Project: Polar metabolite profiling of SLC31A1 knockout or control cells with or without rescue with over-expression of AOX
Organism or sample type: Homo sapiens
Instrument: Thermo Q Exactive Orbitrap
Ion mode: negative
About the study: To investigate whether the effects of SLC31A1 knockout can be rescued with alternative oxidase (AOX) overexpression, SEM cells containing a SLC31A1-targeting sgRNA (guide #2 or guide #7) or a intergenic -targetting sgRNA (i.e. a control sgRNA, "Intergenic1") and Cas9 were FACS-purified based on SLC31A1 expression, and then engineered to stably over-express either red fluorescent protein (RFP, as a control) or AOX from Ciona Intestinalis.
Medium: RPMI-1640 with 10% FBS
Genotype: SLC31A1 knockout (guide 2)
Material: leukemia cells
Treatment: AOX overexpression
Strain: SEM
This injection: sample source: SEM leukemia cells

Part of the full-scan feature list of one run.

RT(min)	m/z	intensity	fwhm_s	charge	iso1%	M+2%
6.43	139.989	5.2e6	12	-	-	-
6.48	395.169	1.9e6	10	-	-	-
6.53	89.024	7.6e6	10	-	-	-
6.71	758.972	3.3e6	19	1	36	-
6.73	362.994	9.2e6	27	1	16	-
6.73	275.013	8.5e6	28	-	-	-
6.76	75.009	2.2e6	9	-	-	-
6.78	129.019	2.6e6	6	-	-	-
6.81	122.991	1.8e6	7	-	-	-
6.83	364.992	5.4e7	18	1	14	8
6.83	128.035	2.3e7	18	1	6	-
6.83	119.035	1.5e7	21	1	4	-
6.83	203.037	2.1e6	4	-	-	-
6.86	89.024	1.6e7	28	1	4	1
6.86	172.025	2.3e6	22	1	13	-
6.88	586.994	2.7e6	9	1	22	13
6.91	391.034	4.3e6	13	1	14	4
6.93	115.004	4.3e6	13	-	-	-
6.97	383.048	4.3e6	18	1	14	4
7.01	191.020	2.2e7	27	-	-	-
7.01	173.009	6.6e6	43	-	-	-
7.01	99.009	2.2e6	46	-	-	-
7.01	101.024	1.9e6	16	-	-	-
7.03	129.019	1.4e7	33	1	5	-
7.03	233.031	2.6e6	37	-	-	-
7.03	333.019	2.1e6	21	-	-	-
7.05	461.075	1.7e6	25	1	19	-
7.08	274.000	3.3e6	19	1	11	14
7.10	105.019	1.0e7	4	-	-	-
7.10	114.056	5.2e6	16	1	6	-
7.15	367.007	2.9e6	60	-	-	-
7.18	261.062	3.3e7	26	-	-	-
7.20	105.019	3.4e7	4	1	3	-
7.20	171.030	7.3e6	28	-	-	-
7.23	262.065	3.9e6	25	-	-	-
7.23	219.032	3.8e6	16	-	-	-
7.25	305.033	1.7e6	22	-	-	-
7.38	257.982	1.3e7	3	1	13	13
7.38	306.986	5.9e6	3	-	-	-
7.38	395.969	5.6e6	4	-	-	-
